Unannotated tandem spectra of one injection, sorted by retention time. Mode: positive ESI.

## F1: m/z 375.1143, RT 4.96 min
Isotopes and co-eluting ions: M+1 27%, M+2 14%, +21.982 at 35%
masses = { 137.0209, 160.9038, 172.1296, 176.8803, 183.7873, 219.0881, 227.0938, 243.0493, 248.2055, 250.9408, 251.7741, 251.9904, 252.7741, 254.0515, 260.0789, 260.8251, 262.1728, 262.8969, 264.1265, 264.9883, 267.1982, 267.8764, 268.1456, 270.1792, 276.8333, 277.6944, 278.9488, 281.8669, 282.3224, 283.2016, 289.9773, 293.7852, 298.0522, 315.2056, 339.8338, 347.1030 };
heights = { 20, 20, 20, 100, 20, 20, 20, 20, 17, 17, 17, 17, 17, 17, 17, 17, 17, 17, 17, 17, 17, 17, 17, 20, 40, 17, 17, 17, 17, 17, 20, 20, 20, 20, 20, 20 };

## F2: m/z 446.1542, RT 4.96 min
masses = { 66.9712, 69.0130, 77.9216, 116.0664, 118.0919, 126.9131, 149.1952, 157.0621, 168.1008, 175.7830, 176.8784, 203.9793, 230.8151, 253.0087, 282.7075, 308.8727, 320.1929, 322.3088, 322.8742, 324.7127, 327.9725, 329.1826, 329.8893, 346.3703, 347.9204, 348.1066, 359.7367, 362.3189, 365.8747, 369.4398, 392.1168, 403.6690, 410.0641, 428.6808, 437.1019, 446.1598 };
heights = { 19, 19, 19, 19, 19, 19, 19, 39, 19, 19, 39, 19, 19, 19, 19, 19, 17, 19, 19, 17, 17, 17, 19, 19, 19, 19, 19, 19, 19, 19, 19, 19, 19, 19, 19, 100 };

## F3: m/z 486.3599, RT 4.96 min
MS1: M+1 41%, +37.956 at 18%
masses = { 57.9922, 69.0422, 70.0818, 106.8733, 109.1459, 116.0694, 117.9850, 123.8618, 132.0898, 203.1051, 229.2017, 231.1911, 244.7723, 253.7179, 260.2739, 307.1413, 308.7073, 328.9709, 335.2302, 340.1759, 342.0265, 354.2772, 355.1269, 373.2882, 381.4702, 382.3134, 383.1520, 387.9314, 435.6780, 436.7640, 440.7204, 441.9604, 446.1509, 465.7971, 469.3435, 486.3593 };
heights = { 20, 20, 20, 20, 20, 20, 20, 20, 20, 20, 20, 40, 20, 20, 20, 17, 17, 20, 20, 20, 20, 17, 17, 40, 20, 20, 20, 20, 20, 20, 20, 20, 20, 20, 20, 100 };

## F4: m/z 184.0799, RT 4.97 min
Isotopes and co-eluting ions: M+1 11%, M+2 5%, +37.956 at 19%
masses = { 45.0343, 56.0491, 60.0848, 60.9397, 66.0337, 68.0508, 71.0771, 81.0514, 82.0591, 83.0000, 86.0987, 91.0569, 92.0426, 93.0444, 95.0670, 98.9886, 100.9756, 101.9751, 104.1135, 107.0507, 110.0758, 111.0067, 124.0323, 125.0046, 129.9887, 131.9234, 132.9148, 133.0363, 136.0914, 140.1095, 150.0668, 156.0791, 166.0716, 169.0734, 169.9352, 172.1389 };
heights = { 3, 6, 6, 3, 3, 3, 10, 3, 3, 34, 21, 6, 3, 13, 6, 13, 3, 3, 6, 3, 100, 13, 3, 41, 3, 3, 3, 3, 3, 3, 3, 3, 6, 3, 3, 3 };

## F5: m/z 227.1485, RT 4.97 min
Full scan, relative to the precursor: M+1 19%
masses = { 57.0330, 58.0575, 70.0665, 82.9987, 84.0829, 84.9990, 91.0583, 93.0511, 95.0629, 96.0823, 98.9592, 101.9282, 110.0788, 111.0067, 112.0531, 112.9982, 116.0754, 125.0015, 139.0021, 139.1363, 141.8482, 144.0409, 145.0056, 146.1315, 147.9926, 149.1403, 152.0462, 153.0686, 153.8067, 156.0809, 157.1661, 157.9016, 161.1820, 163.1524, 164.0422, 168.1372 };
heights = { 6, 6, 6, 11, 100, 6, 6, 6, 6, 6, 6, 6, 6, 6, 11, 6, 11, 11, 6, 5, 5, 5, 5, 5, 6, 5, 5, 5, 5, 5, 5, 5, 5, 5, 5, 6 };

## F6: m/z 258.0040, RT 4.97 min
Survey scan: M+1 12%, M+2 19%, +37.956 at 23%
masses = { 54.9894, 70.0665, 84.0854, 97.0338, 98.9774, 104.1106, 108.0154, 109.0373, 111.0600, 119.9963, 127.0398, 130.9648, 135.1144, 138.0213, 141.8248, 144.1826, 151.0462, 155.0345, 165.8037, 165.9485, 166.9003, 169.8582, 171.0858, 174.9790, 176.0850, 177.9323, 179.0250, 185.0947, 186.0980, 186.8714, 188.9906, 190.0238, 190.8344, 192.8237, 198.0675, 216.9549 };
heights = { 6, 6, 11, 6, 100, 6, 6, 6, 6, 6, 6, 6, 6, 6, 6, 6, 6, 6, 5, 5, 5, 5, 5, 5, 5, 5, 5, 5, 5, 5, 5, 5, 5, 6, 6, 6 };

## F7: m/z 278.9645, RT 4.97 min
masses = { 57.0701, 98.9760, 121.0300, 149.0287, 176.8766, 178.8727, 201.0513 };
heights = { 11, 3, 4, 100, 3, 5, 13 };

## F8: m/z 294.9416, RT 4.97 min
masses = { 55.9860, 57.0669, 110.0198, 121.0825, 125.0785, 134.8548, 134.9658, 136.9485, 149.0287, 178.8840, 193.1087, 193.2396, 193.9729, 195.8840, 196.0807, 196.9298, 199.0378, 199.8575, 200.8123, 201.0513, 201.9111, 202.7607, 202.9649, 205.0525, 205.1773, 206.9324, 208.0093, 208.8229, 210.1267, 213.2367, 213.9062, 215.1742, 251.0921, 251.8633, 271.0415, 279.0943 };
heights = { 12, 12, 12, 25, 12, 12, 12, 12, 100, 38, 11, 11, 11, 11, 12, 11, 11, 11, 11, 38, 11, 11, 11, 11, 11, 11, 11, 11, 11, 11, 11, 12, 12, 12, 12, 50 };

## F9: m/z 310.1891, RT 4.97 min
masses = { 42.9585, 47.0299, 56.0733, 57.0701, 70.0677, 81.0463, 82.0311, 87.0297, 97.0656, 98.0651, 101.0617, 107.0797, 108.0855, 116.0664, 122.0758, 123.0779, 126.0280, 140.0579, 141.0710, 152.0774, 153.0078, 154.0177, 166.1097, 170.0689, 171.0711, 171.7905, 176.1185, 180.0833, 181.9553, 188.0798, 189.0795, 195.1294, 198.0892, 208.1492, 213.1320, 254.1411 };
heights = { 3, 3, 3, 3, 9, 6, 3, 3, 3, 9, 6, 3, 3, 3, 35, 49, 3, 12, 3, 3, 3, 3, 3, 69, 100, 3, 3, 3, 3, 26, 20, 3, 6, 3, 14, 6 };

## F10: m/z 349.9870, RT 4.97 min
masses = { 43.9181, 46.0653, 98.9732, 122.0712, 123.0763, 127.0350, 138.0659, 147.0861, 151.1585, 170.0689, 171.0747, 176.8840, 188.0875, 189.0873, 191.9874, 225.9516, 226.8778, 229.1783, 229.9981, 231.2188, 231.7855, 232.8501, 233.0131, 233.2706, 249.8511, 251.9279, 254.8316, 255.0044, 255.2199, 255.7815, 258.8339, 259.1527, 259.7277, 261.3110, 263.2570, 306.1348 };
heights = { 50, 100, 50, 50, 50, 50, 50, 50, 50, 100, 50, 50, 100, 50, 100, 43, 43, 43, 43, 43, 43, 43, 43, 43, 43, 43, 43, 43, 43, 43, 43, 43, 43, 43, 43, 50 };

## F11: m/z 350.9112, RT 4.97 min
masses = { 93.9290, 94.9341, 115.1431, 136.9453, 154.8753, 167.9514, 168.8961, 176.8822, 185.9810, 192.0244, 192.9877, 213.0315, 236.7435, 238.9304, 239.9111, 244.2010, 244.9922, 246.2278, 246.7529, 250.2666, 251.1411, 252.0886, 252.2560, 252.9350, 254.1165, 255.8579, 256.7804, 257.0102, 258.7502, 259.8093, 262.7419, 263.0701, 265.9271, 266.1609, 266.9112, 316.0420 };
heights = { 50, 100, 50, 50, 50, 50, 50, 50, 50, 50, 50, 50, 43, 50, 43, 43, 43, 43, 43, 43, 43, 43, 43, 43, 43, 43, 43, 43, 43, 43, 43, 43, 43, 43, 43, 50 };

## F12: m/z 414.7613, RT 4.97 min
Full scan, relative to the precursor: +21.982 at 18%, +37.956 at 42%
masses = { 52.0635, 122.0727, 171.9140, 176.8803, 178.8821, 213.0848, 227.9056, 232.0873, 232.2864, 260.8501, 269.1614, 273.9344, 277.8677, 286.1798, 296.7604, 296.9735, 299.7287, 301.2366, 305.1520, 305.8914, 307.1512, 307.9349, 308.2432, 310.3119, 310.8023, 310.9237, 311.7594, 311.8884, 313.6680, 316.8320, 325.3436, 334.3970, 392.7097, 398.0892, 404.9830, 409.1426 };
heights = { 13, 13, 13, 100, 40, 13, 13, 13, 13, 13, 13, 13, 13, 13, 11, 11, 11, 11, 11, 11, 11, 11, 11, 11, 11, 13, 11, 11, 11, 27, 13, 13, 13, 13, 13, 27 };

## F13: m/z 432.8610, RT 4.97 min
masses = { 57.0797, 96.9992, 116.0754, 132.0219, 136.0668, 171.8384, 176.8803, 178.8727, 185.9926, 191.1937, 236.8971, 252.9260, 276.8028, 286.0634, 329.7004, 330.0348, 331.7527, 332.1726, 332.8081, 333.7959, 334.1170, 334.7903, 335.0270, 335.9846, 337.9400, 340.7905, 343.3377, 343.9499, 344.9619, 345.9389, 346.2003, 366.0979, 377.9567, 382.8054, 407.3735, 428.4451 };
heights = { 9, 9, 18, 9, 9, 9, 100, 18, 18, 9, 44, 9, 9, 8, 8, 8, 8, 8, 8, 8, 8, 9, 8, 9, 8, 8, 8, 8, 8, 9, 8, 9, 9, 9, 9, 9 };

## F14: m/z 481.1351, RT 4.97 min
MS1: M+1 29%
masses = { 70.0689, 116.0724, 201.8133, 236.8819, 257.0169, 283.8499, 309.8194, 311.7246, 314.2233, 314.7168, 314.9437, 315.0933, 315.9446, 317.9838, 343.1268, 343.8118, 345.6645, 347.0768, 353.6770, 355.3970, 356.0862, 356.2639, 356.6832, 357.6659, 360.1393, 360.3394, 362.4312, 364.0598, 366.4152, 367.6996, 371.1787, 373.3452, 431.1431, 433.2759, 436.8228, 440.5287 };
heights = { 21, 100, 4, 4, 4, 4, 4, 4, 4, 4, 4, 4, 4, 4, 4, 4, 4, 4, 4, 4, 4, 4, 4, 4, 4, 4, 4, 4, 4, 4, 4, 4, 4, 4, 4, 4 };

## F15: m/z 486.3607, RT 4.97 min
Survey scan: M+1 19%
masses = { 70.9244, 104.1422, 116.0739, 146.9106, 176.8878, 201.8113, 234.7325, 239.1585, 306.0315, 309.2038, 312.0572, 314.2133, 315.1058, 318.7285, 319.6977, 319.9340, 320.9956, 322.1347, 323.2152, 325.8914, 328.9225, 329.3075, 334.7981, 355.2434, 358.9561, 361.0547, 365.1922, 368.1605, 370.2047, 373.0005, 373.2638, 392.2309, 408.9010, 433.2847, 469.3130, 486.3561 };
heights = { 13, 26, 26, 13, 13, 13, 13, 26, 11, 11, 11, 11, 11, 11, 11, 11, 11, 11, 11, 11, 11, 11, 11, 13, 11, 11, 11, 11, 11, 11, 13, 13, 13, 13, 26, 100 };

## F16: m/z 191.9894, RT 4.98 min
masses = { 40.0410, 41.0027, 43.0092, 49.0736, 50.0452, 55.0207, 56.0502, 90.9188, 120.0871, 122.0338, 126.9795, 128.0046, 129.0786, 130.9904, 137.0011, 137.1821, 138.8347, 141.1761, 144.1589, 146.0652, 147.1577, 149.1076, 151.9075, 152.1120, 153.0094, 154.0194, 154.1415, 155.9386, 156.9599, 160.0491, 161.0125, 164.1591, 165.8959, 166.1331, 166.8403, 174.0617 };
heights = { 50, 43, 43, 43, 43, 43, 50, 50, 100, 50, 43, 43, 43, 43, 43, 43, 43, 43, 43, 50, 43, 50, 43, 43, 43, 50, 43, 43, 43, 43, 43, 43, 43, 43, 43, 50 };

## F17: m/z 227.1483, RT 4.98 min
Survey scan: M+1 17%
masses = { 42.0350, 84.0815 };
heights = { 4, 100 };

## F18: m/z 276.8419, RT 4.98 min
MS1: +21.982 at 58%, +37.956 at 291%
masses = { 56.8897, 73.8948, 84.0841, 98.0414, 98.9759, 116.1405, 153.0511, 157.0286, 157.9881, 160.9019, 174.1174, 176.8821, 177.0354, 178.8783, 183.0544, 183.7815, 184.2390, 193.1184, 193.9513, 194.2156, 194.8801, 197.0580, 199.9826, 200.2291, 200.8341, 202.7826, 204.2100, 206.8777, 207.1224, 213.9308, 214.7620, 215.0072, 216.0842, 216.8575, 218.1862, 220.7950 };
heights = { 6, 6, 12, 6, 12, 6, 6, 6, 6, 12, 6, 100, 12, 18, 5, 6, 5, 5, 5, 5, 5, 5, 5, 5, 5, 5, 5, 5, 5, 5, 5, 5, 5, 5, 5, 5 };

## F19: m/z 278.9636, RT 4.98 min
masses = { 41.0396, 57.0733, 65.0393, 121.0330, 149.0286, 176.8802, 178.8783, 196.9218, 201.0532 };
heights = { 2, 11, 2, 2, 100, 5, 5, 2, 18 };

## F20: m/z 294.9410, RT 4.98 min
masses = { 57.0680, 66.9205, 87.1240, 100.0386, 101.0730, 136.9468, 140.9324, 149.0269, 170.1385, 176.8802, 178.8764, 188.8457, 189.9791, 194.2019, 194.8173, 196.0314, 196.2263, 196.8804, 198.0713, 199.1448, 200.8401, 201.0413, 203.9009, 207.0698, 211.7574, 213.0847, 214.7826, 215.2257, 219.8313, 219.9772, 220.1210, 222.1042, 225.8860, 259.1436, 279.1012, 291.2421 };
heights = { 25, 25, 25, 25, 25, 25, 25, 100, 25, 25, 100, 25, 21, 21, 21, 21, 21, 21, 21, 21, 21, 25, 21, 21, 21, 21, 21, 21, 21, 21, 21, 21, 25, 25, 50, 25 };

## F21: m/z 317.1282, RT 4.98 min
masses = { 42.0532, 55.9376, 136.9435, 147.0844, 160.9037, 176.8821, 178.8858, 192.9075, 193.0793, 194.0550, 194.8840, 195.0704, 196.9495, 197.8617, 203.8006, 204.0213, 209.0828, 209.9636, 210.1775, 210.9300, 214.2721, 218.8510, 220.8556, 222.8463, 223.9385, 225.9430, 226.8459, 226.9899, 229.1037, 233.1675, 236.2312, 238.1510, 238.2530, 238.7869, 239.9110, 259.7185 };
heights = { 20, 20, 20, 60, 20, 100, 60, 17, 17, 17, 17, 17, 17, 17, 17, 17, 17, 17, 17, 17, 20, 17, 17, 17, 17, 17, 17, 17, 17, 17, 17, 17, 17, 17, 17, 40 };

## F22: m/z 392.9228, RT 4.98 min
masses = { 43.9581, 48.0522, 123.8476, 136.9468, 144.0037, 147.8916, 176.8821, 178.8896, 193.9630, 194.8762, 261.9656, 263.0107, 264.1743, 264.3114, 267.0190, 269.8119, 273.8900, 274.7699, 275.7119, 277.7879, 279.8742, 285.0420, 286.8077, 288.0013, 289.8431, 294.9087, 298.2171, 301.8173, 302.8167, 305.0684, 305.8347, 308.8899, 310.0370, 311.1516, 313.2772, 376.2808 };
heights = { 33, 33, 33, 100, 33, 33, 33, 33, 33, 33, 29, 29, 29, 29, 29, 29, 29, 29, 29, 29, 33, 33, 29, 29, 29, 33, 29, 29, 29, 29, 29, 29, 29, 29, 29, 67 };

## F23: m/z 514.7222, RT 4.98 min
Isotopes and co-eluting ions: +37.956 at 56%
masses = { 66.9746, 149.1488, 171.0765, 172.9455, 176.8802, 177.8778, 178.8820, 184.0750, 219.8542, 233.1245, 236.8948, 253.2747, 268.7879, 286.1892, 314.1758, 314.8014, 316.7893, 318.9090, 343.7934, 371.6688, 380.0441, 383.2150, 384.0160, 385.4164, 387.1703, 388.4767, 389.1085, 390.7180, 403.4457, 414.7531, 416.7446, 433.1470, 444.3566, 452.7202, 470.3089, 501.2961 };
heights = { 8, 8, 8, 8, 100, 8, 8, 8, 8, 8, 8, 8, 8, 8, 7, 8, 8, 8, 7, 8, 7, 7, 7, 7, 7, 7, 7, 8, 8, 16, 33, 8, 8, 16, 8, 16 };

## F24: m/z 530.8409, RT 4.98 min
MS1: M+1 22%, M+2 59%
masses = { 72.8799, 86.0817, 121.8709, 136.9435, 176.8783, 236.9013, 257.8850, 334.8776, 336.6725, 339.9321, 344.4086, 344.8704, 346.8646, 350.8387, 356.3937, 356.9007, 358.6551, 358.8681, 360.0218, 374.7122, 379.2828, 393.2361, 397.3575, 398.2460, 398.4536, 399.4698, 402.1567, 404.1432, 414.2867, 414.4926, 415.0193, 427.3838, 432.7493, 453.0162, 513.0569, 525.3116 };
heights = { 17, 17, 17, 17, 100, 34, 17, 96, 15, 15, 15, 15, 17, 15, 15, 15, 15, 15, 15, 17, 17, 15, 15, 15, 15, 15, 15, 15, 17, 15, 15, 17, 17, 17, 17, 17 };

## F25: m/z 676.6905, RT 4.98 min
masses = { 54.9050, 74.0144, 176.8765, 178.8764, 205.9166, 212.7628, 269.9411, 313.2598, 323.7863, 357.3734, 370.7536, 374.7448, 377.1810, 380.7979, 385.9021, 390.8513, 392.4422, 416.7647, 420.8689, 421.9709, 446.6941, 452.7142, 454.7078, 456.8380, 472.7258, 474.7814, 477.1453, 508.6798, 509.3647, 510.6786, 516.6827, 518.8253, 522.4263, 527.1589, 552.6807, 565.6611 };
heights = { 10, 10, 30, 10, 10, 10, 10, 10, 10, 10, 10, 10, 10, 10, 10, 10, 10, 10, 10, 10, 10, 40, 79, 10, 20, 10, 10, 100, 10, 20, 10, 10, 10, 10, 30, 10 };

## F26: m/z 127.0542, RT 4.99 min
masses = { 54.0358, 68.0520, 81.0475, 82.0565 };
heights = { 8, 2, 100, 2 };

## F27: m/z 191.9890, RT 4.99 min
masses = { 54.0317, 56.0312, 73.0011, 81.0513, 94.0434, 94.8642, 129.0083, 131.9008, 132.0122, 132.9633, 133.0898, 137.0159, 137.9172, 138.1698, 138.9440, 139.1329, 139.8982, 141.8582, 142.0507, 143.1466, 147.8079, 148.0250, 148.9703, 149.0733, 149.8963, 150.0770, 151.0755, 153.9025, 158.0464, 159.0249, 160.0616, 162.0985, 162.9926, 164.9668, 165.1365, 173.0619 };
heights = { 50, 50, 50, 100, 50, 50, 50, 43, 43, 43, 43, 43, 43, 43, 43, 43, 43, 43, 43, 43, 43, 43, 43, 43, 43, 43, 43, 50, 43, 43, 43, 43, 50, 43, 43, 50 };

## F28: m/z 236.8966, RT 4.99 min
masses = { 40.0659, 40.9631, 46.0024, 46.9827, 50.9951, 53.0609, 54.0451, 59.8976, 84.0686, 94.9341, 101.0151, 108.0490, 120.0886, 124.0683, 125.0800, 146.0686, 148.0489, 149.1144, 150.9149, 152.8999, 154.8175, 157.8238, 158.7999, 162.2041, 163.8478, 169.8398, 175.9395, 176.8821, 178.8726, 179.8419, 180.8819, 183.7834, 187.1846, 191.8199, 203.1510, 208.0882 };
heights = { 17, 66, 14, 14, 14, 14, 14, 17, 17, 50, 33, 33, 17, 17, 66, 17, 14, 14, 14, 14, 14, 14, 14, 14, 14, 14, 14, 100, 14, 14, 17, 14, 14, 14, 17, 17 };

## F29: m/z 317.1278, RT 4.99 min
masses = { 40.9604, 44.9438, 55.0499, 113.9323, 136.9452, 147.0878, 175.1630, 176.8765, 178.8783, 203.0168, 211.1056, 217.0480, 217.8728, 218.0222, 218.8031, 219.1650, 220.8952, 224.0921, 226.9052, 227.0661, 231.2871, 234.9154, 236.0735, 236.7499, 238.1987, 238.9064, 239.7652, 242.0533, 244.0625, 245.1989, 245.3046, 246.1064, 262.7805, 274.9586, 291.0023, 295.0873 };
heights = { 20, 17, 20, 20, 40, 40, 20, 60, 100, 20, 20, 17, 17, 17, 17, 17, 17, 17, 17, 20, 20, 17, 17, 17, 17, 17, 17, 17, 17, 17, 17, 17, 20, 20, 20, 20 };

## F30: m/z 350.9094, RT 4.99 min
masses = { 43.9386, 45.0192, 94.9313, 117.0419, 136.9435, 176.8765, 178.8463, 210.0329, 214.0891, 220.7491, 230.2175, 230.8513, 232.1942, 234.1342, 236.1038, 241.0486, 242.0927, 243.1719, 245.7384, 246.9096, 247.0576, 248.2364, 249.3114, 250.1531, 251.9524, 252.9326, 255.2692, 255.7791, 259.9292, 260.2669, 264.9287, 266.8582, 267.2556, 270.1375, 274.9377, 325.8481 };
heights = { 20, 20, 100, 20, 80, 40, 20, 20, 20, 20, 17, 17, 17, 17, 17, 17, 17, 17, 17, 17, 17, 17, 17, 17, 17, 20, 20, 17, 17, 20, 17, 17, 17, 17, 20, 20 };

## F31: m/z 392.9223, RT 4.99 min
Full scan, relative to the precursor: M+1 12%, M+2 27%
masses = { 71.8946, 75.0676, 94.9053, 117.0860, 120.8815, 136.9419, 149.0286, 156.8297, 166.1005, 176.8783, 178.8933, 180.1587, 217.8624, 228.9952, 257.0393, 259.1232, 260.1853, 261.1133, 265.1804, 265.7162, 271.7498, 271.9861, 272.7260, 276.2862, 276.7489, 277.0436, 279.2068, 279.3266, 279.8177, 285.0847, 301.0072, 306.9885, 331.8626, 359.8005, 372.4061, 376.2781 };
heights = { 20, 20, 20, 20, 20, 100, 20, 20, 20, 40, 40, 20, 20, 20, 17, 17, 17, 17, 17, 17, 17, 17, 17, 17, 17, 17, 17, 17, 20, 17, 17, 17, 20, 20, 20, 40 };

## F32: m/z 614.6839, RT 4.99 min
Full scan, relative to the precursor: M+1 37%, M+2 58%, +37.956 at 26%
masses = { 55.9713, 86.8959, 172.1590, 176.8840, 178.8839, 206.0114, 251.9747, 314.8737, 316.7918, 320.8922, 356.8688, 358.8255, 370.7590, 372.8374, 374.8918, 396.8058, 414.7559, 418.7294, 418.8876, 426.4140, 428.7970, 439.1078, 446.7000, 446.8366, 452.7142, 454.7198, 470.7204, 472.6800, 508.6893, 516.6763, 519.6931, 549.0754, 552.6641, 553.1499, 558.6636, 571.7641 };
heights = { 16, 16, 16, 65, 33, 16, 16, 16, 16, 16, 16, 16, 16, 33, 16, 16, 16, 16, 16, 16, 33, 14, 33, 16, 100, 65, 16, 16, 65, 16, 16, 16, 16, 16, 16, 16 };

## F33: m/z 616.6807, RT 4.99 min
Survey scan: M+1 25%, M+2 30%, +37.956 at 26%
masses = { 41.0108, 94.9327, 114.8944, 156.0457, 176.8765, 178.8839, 198.0713, 216.1049, 232.1043, 298.8265, 306.1764, 314.7989, 318.0563, 358.8335, 366.8241, 371.1488, 376.8590, 395.7650, 396.8142, 404.2676, 417.1750, 444.4988, 449.3087, 452.6992, 454.7228, 456.6999, 458.9582, 461.7444, 470.6777, 491.3991, 510.6850, 516.7498, 542.1260, 565.7747, 578.2885, 584.6901 };
heights = { 50, 50, 50, 50, 50, 100, 50, 50, 50, 50, 50, 50, 50, 50, 50, 50, 50, 50, 100, 50, 50, 50, 50, 50, 100, 100, 50, 50, 50, 50, 100, 50, 50, 50, 50, 50 };

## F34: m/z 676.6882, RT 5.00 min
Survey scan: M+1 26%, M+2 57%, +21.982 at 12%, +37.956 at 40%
masses = { 46.9624, 94.9272, 161.1106, 163.0967, 176.8858, 178.8820, 210.1449, 223.2534, 238.8521, 256.1074, 296.2956, 300.8634, 314.2755, 315.8445, 330.9978, 356.6963, 358.8255, 370.7617, 372.7696, 386.4379, 386.9519, 411.2002, 414.7731, 416.7675, 434.5081, 452.7142, 454.7198, 456.7149, 470.7448, 472.7136, 489.9453, 508.6798, 510.6913, 519.3632, 552.6840, 554.6846 };
heights = { 7, 7, 7, 7, 36, 7, 7, 7, 7, 7, 7, 7, 7, 7, 7, 7, 7, 7, 7, 7, 7, 7, 7, 14, 7, 40, 35, 14, 7, 21, 7, 100, 14, 7, 29, 7 };

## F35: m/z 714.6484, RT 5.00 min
masses = { 127.8361, 135.9700, 153.9130, 154.0333, 176.8802, 177.8329, 178.8839, 196.0551, 217.0004, 224.1678, 282.0296, 332.4081, 341.7769, 363.9228, 374.7748, 396.8170, 401.1822, 414.7989, 418.8646, 427.4710, 445.5334, 446.6941, 452.7799, 454.7198, 458.8107, 468.0897, 474.8457, 508.6766, 510.7072, 518.7548, 528.7639, 530.6431, 543.1932, 550.7430, 590.6282, 608.6435 };
heights = { 15, 15, 15, 15, 75, 15, 30, 15, 15, 15, 15, 15, 15, 15, 15, 30, 15, 15, 15, 15, 15, 15, 15, 30, 15, 15, 15, 60, 45, 15, 15, 15, 15, 15, 100, 30 };

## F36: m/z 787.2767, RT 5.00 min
masses = { 48.9319, 90.8679, 133.1076, 143.0962, 150.1356, 173.8393, 173.9783, 176.8821, 246.2564, 256.0939, 289.1497, 320.1299, 326.2211, 359.6832, 362.1983, 369.2317, 377.0609, 390.2348, 413.4832, 416.1624, 424.1042, 428.6573, 460.4618, 521.3636, 549.6584, 550.6539, 551.6503, 552.6443, 565.8115, 570.0616, 571.6465, 572.6516, 574.0212, 594.0144, 757.2896, 787.2669 };
heights = { 3, 3, 3, 3, 3, 3, 3, 15, 3, 3, 3, 3, 3, 3, 3, 3, 3, 3, 3, 3, 3, 3, 3, 3, 12, 6, 3, 3, 6, 3, 3, 3, 3, 3, 6, 100 };

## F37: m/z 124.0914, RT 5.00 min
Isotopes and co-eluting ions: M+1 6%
masses = { 42.0351, 82.9988 };
heights = { 100, 2 };

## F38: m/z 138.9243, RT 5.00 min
masses = { 40.9623, 56.9672, 94.9328 };
heights = { 100, 5, 36 };

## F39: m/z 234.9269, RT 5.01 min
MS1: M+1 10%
masses = { 40.9650, 94.9246, 136.9437, 139.9250, 143.9314, 146.8085, 147.8969, 150.0755, 152.9175, 154.8841, 156.0740, 156.8985, 158.8851, 159.9000, 161.8912, 162.8349, 166.0101, 166.8750, 172.0394, 172.8496, 174.0879, 174.8025, 176.8879, 177.1889, 178.8785, 179.8610, 185.1254, 186.9791, 188.1860, 189.1202, 190.0510, 194.0454, 208.8392, 209.0485, 210.2654, 215.7582 };
heights = { 40, 20, 60, 17, 17, 17, 17, 20, 17, 17, 20, 17, 17, 17, 17, 17, 17, 20, 17, 17, 20, 17, 40, 17, 100, 17, 17, 17, 17, 17, 17, 17, 17, 17, 17, 17 };

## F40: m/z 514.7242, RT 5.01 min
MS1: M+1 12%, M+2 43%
masses = { 133.8888, 136.9519, 159.9089, 160.9039, 176.8804, 178.8822, 180.8367, 207.2156, 244.1879, 264.7094, 276.8381, 277.8515, 278.0952, 314.7967, 316.8072, 318.9018, 334.8908, 352.3596, 360.2355, 360.3609, 363.3363, 363.7678, 372.7619, 390.7323, 414.7364, 416.7480, 421.2413, 430.4462, 434.8632, 438.2135, 452.7057, 467.2058, 480.9477, 481.9005, 501.7467, 510.4220 };
heights = { 5, 11, 5, 5, 100, 16, 5, 5, 5, 5, 5, 5, 5, 16, 11, 16, 5, 5, 5, 5, 5, 5, 16, 5, 5, 27, 5, 5, 5, 5, 22, 5, 5, 5, 5, 5 };

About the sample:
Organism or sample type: Homo sapiens
Instrument: ABI Sciex 6600 TripleTOF
Material: breast cancer cells
Strain: MCF-7
Genotype: wild type
Sample: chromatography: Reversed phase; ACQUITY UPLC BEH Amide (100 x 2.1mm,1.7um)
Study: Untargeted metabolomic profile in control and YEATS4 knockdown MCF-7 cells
